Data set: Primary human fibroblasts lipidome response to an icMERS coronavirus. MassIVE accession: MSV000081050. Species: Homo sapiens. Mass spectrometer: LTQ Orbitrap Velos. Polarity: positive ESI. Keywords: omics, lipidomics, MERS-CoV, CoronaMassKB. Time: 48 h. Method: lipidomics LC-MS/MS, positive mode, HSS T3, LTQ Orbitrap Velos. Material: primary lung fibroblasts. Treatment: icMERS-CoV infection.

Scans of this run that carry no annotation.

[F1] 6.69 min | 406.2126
95.1287(0.04) 123.0679(0.09) 304.2448(0.11) 360.4206(0.06) 361.3263(0.44) 371.3369(0.04) 374.2710(0.08) 378.4128(0.05) 388.2931(0.28) 389.2522(1.00)

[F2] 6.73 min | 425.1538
119.1419(0.09) 210.1863(0.30) 216.2078(0.15) 277.2133(0.11) 278.2313(0.11) 289.1453(0.21) 326.2778(0.10) 365.3056(0.16) 367.2179(0.11) 380.3859(0.08) 390.2386(0.63) 393.1402(0.14) 407.3316(0.40) 408.3494(1.00)

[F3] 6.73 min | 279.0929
201.0457(0.01) 261.1839(0.01) 279.0930(1.00)

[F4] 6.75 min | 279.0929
148.9381(0.40) 203.1272(0.05) 205.0458(1.00) 219.1016(0.07) 221.1812(0.09) 223.0674(0.07) 233.1095(0.06) 235.2929(0.04) 243.1786(0.07) 261.1154(0.71)

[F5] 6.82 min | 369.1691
105.0453(1.00) 119.0479(0.11) 215.2036(0.05) 233.0916(0.13) 249.1034(0.21) 263.1266(0.10) 351.2402(0.08)

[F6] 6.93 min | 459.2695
269.1778(0.17) 287.1793(0.13) 309.1275(0.27) 355.1775(0.15) 360.2694(0.13) 373.1787(0.23) 399.2467(0.12) 403.2437(1.00) 413.2623(0.12) 414.2572(0.17) 422.9467(0.19) 427.3331(0.16) 441.3632(0.34) 442.3440(0.20)

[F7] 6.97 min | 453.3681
210.1235(0.68) 226.1234(0.24) 227.1604(0.35) 244.1153(0.24) 417.3763(0.11) 418.3330(0.08) 435.4019(1.00) 436.4589(0.20)

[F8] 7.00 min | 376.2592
209.0926(0.17) 292.2857(0.08) 293.1913(1.00) 302.1881(0.47) 358.2747(0.68)

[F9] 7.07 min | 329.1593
98.9839(1.00) 174.9918(0.25) 176.9895(0.13) 245.0880(0.05) 255.1194(0.20) 311.2046(0.07) 329.1639(0.68)

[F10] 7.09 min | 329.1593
98.9612(0.04) 128.9728(0.10) 183.1743(0.05) 201.0731(1.00) 250.9817(0.43) 252.9330(0.60) 255.2862(0.10) 269.2826(0.06) 294.2000(0.04) 297.2630(0.06) 311.1764(0.55) 312.2573(0.04)

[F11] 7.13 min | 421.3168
376.2593(0.11) 377.2622(1.00)

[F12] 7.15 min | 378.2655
209.1407(0.05) 210.1026(0.09) 293.2281(0.26) 294.2476(1.00) 295.2540(0.29) 302.2448(0.14) 303.3200(0.43) 304.2426(0.17) 359.3248(0.75) 360.3459(0.31)

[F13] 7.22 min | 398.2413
88.1221(0.05) 221.2132(0.06) 256.2506(0.05) 297.3241(0.06) 346.3681(0.04) 352.4109(0.05) 353.3030(0.05) 356.0784(0.04) 380.3025(1.00) 381.2900(0.47)

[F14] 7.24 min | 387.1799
97.0490(0.04) 105.0068(1.00) 118.9531(0.08) 126.9535(0.14) 233.1326(0.06) 245.0670(0.04) 263.0750(0.15) 265.1242(0.09) 281.0992(0.44)

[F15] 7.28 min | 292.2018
147.0582(0.06) 181.1614(0.07) 209.1826(1.00) 210.1775(0.18) 219.2132(0.07) 232.1415(0.06) 234.1297(0.10) 236.1363(0.04) 246.0177(0.04) 264.1030(0.08) 274.2063(0.30) 275.2346(0.29)

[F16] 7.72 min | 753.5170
376.2590(0.51) 377.2622(1.00) 378.2652(0.56)

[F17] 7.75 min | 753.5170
376.3139(0.61) 377.2990(1.00) 378.3069(0.60)

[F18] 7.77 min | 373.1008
187.1311(0.18) 195.2018(0.18) 255.2978(0.17) 257.1624(0.45) 260.2668(0.20) 270.2552(0.27) 271.2127(0.32) 299.2968(0.20) 310.3324(0.52) 313.3426(0.66) 328.3854(0.21) 355.2721(1.00) 356.3486(0.33) 357.1891(0.19)

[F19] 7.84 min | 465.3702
123.0312(0.05) 227.1940(0.08) 238.2598(0.07) 250.2456(0.33) 376.3572(0.33) 377.4599(0.46) 378.3619(1.00) 380.6665(0.06) 405.1199(0.08) 407.2699(0.06) 420.4107(0.08) 447.3385(0.19) 448.3752(0.27) 457.4247(0.08)

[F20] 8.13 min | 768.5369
278.2521(0.15) 327.2769(0.11) 376.4057(1.00) 385.3382(0.23) 394.7977(0.34) 407.3019(0.33) 431.2068(0.09) 474.3491(0.12) 485.3000(0.22) 632.3096(0.09) 751.4074(0.56) 752.2249(0.25)

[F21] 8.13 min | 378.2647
209.1586(0.07) 210.1145(0.08) 293.1728(0.31) 294.1848(1.00) 295.2147(0.21) 302.2726(0.11) 303.2076(0.42) 304.2632(0.08) 359.2598(0.69) 360.2807(0.18) 378.2676(0.43)

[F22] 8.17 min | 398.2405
119.0949(0.13) 137.1598(0.10) 143.0544(0.12) 314.1166(0.10) 326.2886(0.31) 335.3072(0.25) 340.3926(0.10) 353.4004(0.15) 356.3863(0.11) 363.3147(0.13) 366.2506(0.14) 380.3316(1.00) 381.3717(0.64) 389.9392(0.27)

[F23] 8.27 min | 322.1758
197.1067(0.04) 222.1146(0.05) 266.1421(1.00) 276.2203(0.06) 277.2392(0.16) 278.3218(0.05) 287.1505(0.09) 304.1890(0.57) 305.2235(0.13) 313.1992(0.07)

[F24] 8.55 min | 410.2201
173.1192(0.10) 273.1909(0.16) 308.3364(0.13) 309.3261(0.28) 326.3763(0.18) 327.3115(0.46) 336.3288(0.50) 347.3936(0.09) 349.3510(0.09) 365.3438(0.14) 391.4804(0.19) 392.3444(1.00) 393.2727(0.85) 395.3897(0.12)

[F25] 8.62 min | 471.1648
192.9843(0.35) 261.1283(0.10) 302.3786(0.07) 331.2895(0.06) 341.2233(0.07) 371.3080(0.60) 385.1250(1.00) 403.1852(0.72) 411.0712(0.08) 424.4819(0.17) 426.3525(0.07) 427.2391(0.07) 453.3987(0.14) 454.3510(0.13)

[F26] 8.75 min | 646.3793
201.0869(0.08) 401.2896(0.19) 529.4236(0.23) 583.4631(0.04) 601.4168(1.00)

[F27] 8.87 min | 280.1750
88.9691(0.49) 145.0097(1.00) 151.0113(0.31) 206.1248(0.07) 207.0461(0.24) 262.2972(0.19) 263.1332(0.77)

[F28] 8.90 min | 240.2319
104.9129(0.17) 109.0370(0.29) 163.0340(0.16) 169.2041(0.18) 170.1721(0.37) 180.0155(0.16) 181.1606(0.30) 182.1803(0.24) 195.1577(0.22) 196.1771(0.21) 198.1080(0.22) 222.1599(1.00) 223.0771(0.41) 223.9648(0.88)

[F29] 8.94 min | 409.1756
287.1862(0.09) 306.2791(0.11) 308.3259(0.22) 321.3742(0.12) 327.2605(0.19) 331.2942(0.09) 336.2870(0.10) 348.9509(0.21) 364.3128(0.13) 377.2577(0.11) 390.3779(0.32) 391.4064(0.57) 392.2715(1.00) 394.4766(0.38)

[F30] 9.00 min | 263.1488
113.1297(0.07) 132.1032(0.47) 141.0009(0.77) 165.0978(0.11) 175.0887(0.09) 177.0737(0.08) 185.1198(0.08) 189.0772(0.12) 191.1357(0.11) 203.0965(0.12) 205.2607(0.14) 207.1464(0.15) 217.1485(0.58) 245.2263(1.00)

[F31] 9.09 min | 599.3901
184.1696(0.36) 216.1544(1.00) 298.2589(0.85) 383.4396(0.26) 385.3935(0.35) 410.4187(0.63) 416.2585(0.26) 467.5359(0.63) 499.3898(0.52) 554.5402(0.14) 555.4937(0.14) 563.3467(0.14) 564.5280(0.40) 581.6790(0.30)

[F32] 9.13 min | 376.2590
169.1509(0.10) 183.1930(0.10) 209.2181(0.09) 270.2829(0.11) 271.2831(0.17) 275.0591(0.10) 293.1100(0.77) 294.0579(0.10) 302.2452(0.52) 313.2290(0.18) 331.2603(0.44) 357.7137(0.28) 358.3920(1.00) 359.3654(0.25)

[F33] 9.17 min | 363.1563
140.0750(0.07) 148.9675(0.10) 177.1092(0.08) 209.0937(0.11) 223.2173(0.13) 225.1987(0.09) 247.1483(0.22) 289.1514(0.19) 293.1426(0.12) 305.3529(0.16) 307.0913(1.00) 327.1549(0.15) 339.0408(0.10) 345.2147(0.81)

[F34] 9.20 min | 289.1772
106.0634(0.75) 107.1019(0.16) 148.9411(0.17) 167.0868(0.18) 215.1612(0.21) 217.1423(0.10) 227.1924(0.19) 229.1412(0.18) 231.2525(0.21) 243.1450(0.28) 245.1874(0.10) 253.1476(0.11) 271.2823(1.00) 272.2556(0.12)

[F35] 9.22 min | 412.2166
264.2548(0.12) 328.2495(0.26) 329.1253(0.18) 330.3131(0.20) 337.2903(0.28) 338.2435(0.31) 349.1731(0.32) 351.3227(0.17) 375.3977(0.12) 377.2385(0.12) 393.3031(0.29) 394.3250(1.00) 395.3266(0.64) 403.8257(0.15)

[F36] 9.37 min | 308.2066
110.9614(0.07) 127.0054(0.09) 181.2142(0.08) 196.1490(0.11) 224.1133(0.07) 229.2554(0.11) 232.0945(0.09) 244.2338(0.14) 262.2361(0.07) 263.9638(0.08) 276.3075(0.07) 280.2227(0.13) 290.2060(1.00) 291.3646(0.34)

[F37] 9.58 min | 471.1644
193.0555(0.83) 199.0970(0.06) 243.2745(0.05) 261.1689(0.13) 334.4162(0.05) 370.3571(0.06) 385.1692(1.00) 397.3223(0.05) 403.1635(0.97) 411.4688(0.07) 427.2245(0.21) 435.3322(0.11) 453.2871(0.23) 454.3833(0.20)

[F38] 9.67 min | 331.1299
83.0505(0.10) 174.9402(0.49) 181.0249(0.07) 203.1436(0.05) 209.1081(0.05) 227.0980(0.08) 231.1552(0.28) 253.0464(0.12) 255.0158(0.05) 270.2081(0.10) 271.2043(0.21) 275.1535(1.00) 313.2605(0.30) 314.3046(0.10)

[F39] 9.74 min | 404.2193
90.9938(0.71) 233.1184(0.99) 270.9855(0.79) 362.2907(0.92) 372.7022(1.00) 383.1606(0.83) 400.2299(0.82)

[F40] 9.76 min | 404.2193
243.1456(0.11) 302.3465(0.13) 320.3073(0.24) 326.2439(0.22) 332.2969(0.25) 341.4016(0.34) 343.2869(0.13) 344.1927(0.11) 358.7276(0.21) 359.3597(0.41) 363.0885(0.30) 376.3093(0.33) 386.2150(1.00) 387.2398(0.90)

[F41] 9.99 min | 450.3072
377.3232(0.05) 380.3262(0.04) 390.3855(0.05) 392.2858(1.00) 405.3107(0.16) 432.2701(0.13) 433.3965(0.14)

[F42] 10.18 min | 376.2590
169.1788(0.23) 191.0533(0.22) 207.0424(0.39) 209.1789(0.48) 271.2552(0.22) 291.2722(0.20) 292.2768(0.49) 313.3019(0.20) 316.1418(0.25) 331.2850(0.37) 332.2113(0.27) 341.3028(0.38) 357.7010(0.25) 359.2882(1.00)

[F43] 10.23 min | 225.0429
104.9685(0.12) 123.1006(0.10) 125.1188(0.08) 127.1050(0.05) 133.0611(0.05) 136.9757(0.07) 139.1476(0.05) 151.0712(0.05) 165.1543(0.06) 169.2065(0.14) 179.2097(0.11) 197.1607(0.04) 207.1444(1.00) 209.1549(0.19)

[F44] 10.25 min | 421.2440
319.2046(0.86) 337.1802(0.18) 375.2790(0.08) 376.3017(1.00)

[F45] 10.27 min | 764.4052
301.2313(0.98) 315.3146(0.18) 427.2520(0.04) 487.4556(0.48) 501.4000(1.00) 579.6840(0.18) 595.4009(0.04) 627.8299(0.07) 629.5351(0.15) 650.1772(0.04) 651.6285(0.05) 675.4346(0.09) 687.5085(0.64) 747.4503(0.09)

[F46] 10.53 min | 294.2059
149.8982(0.24) 158.1952(0.26) 221.1173(0.36) 276.2297(1.00) 277.2121(0.30)

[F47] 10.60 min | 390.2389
223.1246(0.04) 306.1495(1.00) 307.2068(0.16) 372.3169(0.14) 373.1790(0.08)

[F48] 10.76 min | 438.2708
128.9536(0.07) 210.1852(0.09) 211.1874(0.09) 285.7611(0.06) 291.1925(0.09) 298.1999(0.36) 308.1972(0.25) 309.2004(0.73) 314.3346(0.05) 337.1805(0.05) 338.2322(0.82) 375.2469(0.56) 392.2527(0.13) 393.2573(1.00)

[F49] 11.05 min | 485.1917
193.0300(0.04) 284.7643(0.07) 347.3990(0.09) 349.3647(0.05) 365.3840(0.05) 395.2901(0.17) 396.2372(0.22) 425.2434(0.15) 427.4362(0.25) 442.2185(0.05) 446.4378(0.05) 467.3533(1.00) 468.3307(0.59)

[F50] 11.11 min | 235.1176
97.0524(0.21) 109.1499(0.07) 135.1478(0.16) 149.0837(0.16) 151.0773(0.31) 161.1207(0.10) 165.0706(0.45) 175.0988(0.07) 177.1594(0.27) 179.0831(0.72) 189.2365(0.09) 193.1075(0.21) 207.1543(0.11) 217.1743(1.00)

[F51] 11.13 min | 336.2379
195.1265(0.06) 235.1797(0.11) 252.2900(0.04) 291.2429(1.00) 318.3457(0.43) 319.3578(0.19)

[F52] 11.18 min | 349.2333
149.0168(0.19) 169.0220(0.07) 177.0636(0.10) 199.1513(0.33) 207.2015(0.13) 247.1443(0.06) 251.2058(0.10) 265.2626(0.10) 275.1622(0.25) 289.3193(0.19) 313.2272(0.09) 317.1227(0.06) 331.2421(1.00) 332.2306(0.29)

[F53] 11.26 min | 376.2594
127.0711(0.23) 151.0586(0.10) 209.0868(0.26) 227.1998(0.16) 272.1760(0.12) 291.1418(0.21) 292.2895(0.34) 312.9807(0.18) 316.3047(0.12) 331.2430(0.17) 341.2558(0.10) 346.3319(0.09) 358.4085(1.00) 359.3378(0.32)

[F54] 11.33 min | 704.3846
241.1030(0.15) 255.1919(0.11) 287.0951(0.23) 301.0882(0.29) 387.2355(0.17) 427.3666(0.18) 441.2373(0.29) 487.3162(1.00) 501.3414(0.11) 515.4322(0.07) 573.3655(0.18) 615.3967(0.14) 627.4069(0.40) 687.4240(0.10)

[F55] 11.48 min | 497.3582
116.0768(1.00) 142.0827(0.17) 182.1708(0.70) 300.2099(0.18) 324.2890(0.23) 357.3036(0.49) 399.3610(0.78) 415.2238(0.19) 422.4483(0.24) 437.1566(0.53) 439.4668(0.56) 454.3469(0.22) 479.4081(0.74) 480.2919(0.39)

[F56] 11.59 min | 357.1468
104.9376(0.13) 148.9761(0.15) 235.2061(0.17) 240.2419(0.35) 253.1830(0.14) 255.2313(0.20) 281.1686(0.18) 297.2745(0.38) 311.2831(0.57) 329.3421(0.11) 339.2913(1.00) 341.1301(0.43) 348.7116(0.16) 349.3624(0.19)

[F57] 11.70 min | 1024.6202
225.0830(0.04) 373.2940(0.14) 903.6566(0.10) 1007.0628(0.11) 1007.7726(1.00)

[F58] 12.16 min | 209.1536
137.1286(0.08) 139.0233(0.04) 149.1161(0.11) 151.1665(0.17) 163.1677(0.05) 181.2342(0.13) 191.1116(1.00)

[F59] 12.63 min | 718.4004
241.2226(0.09) 255.1953(0.24) 301.1558(0.29) 315.2705(0.18) 387.2851(0.17) 441.3797(0.26) 455.3827(0.27) 501.3348(1.00) 587.4047(0.16) 629.4274(0.10) 641.4658(0.41) 647.4478(0.10) 700.4429(0.11) 701.5182(0.59)

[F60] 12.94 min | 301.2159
109.1105(0.55) 173.1364(0.23) 179.1569(0.26) 187.0129(0.39) 193.1122(0.40) 215.2216(0.26) 217.1120(0.33) 227.2567(0.28) 243.2081(0.57) 245.2544(0.51) 255.2863(0.96) 259.1546(0.36) 283.2451(1.00) 284.2986(0.44)
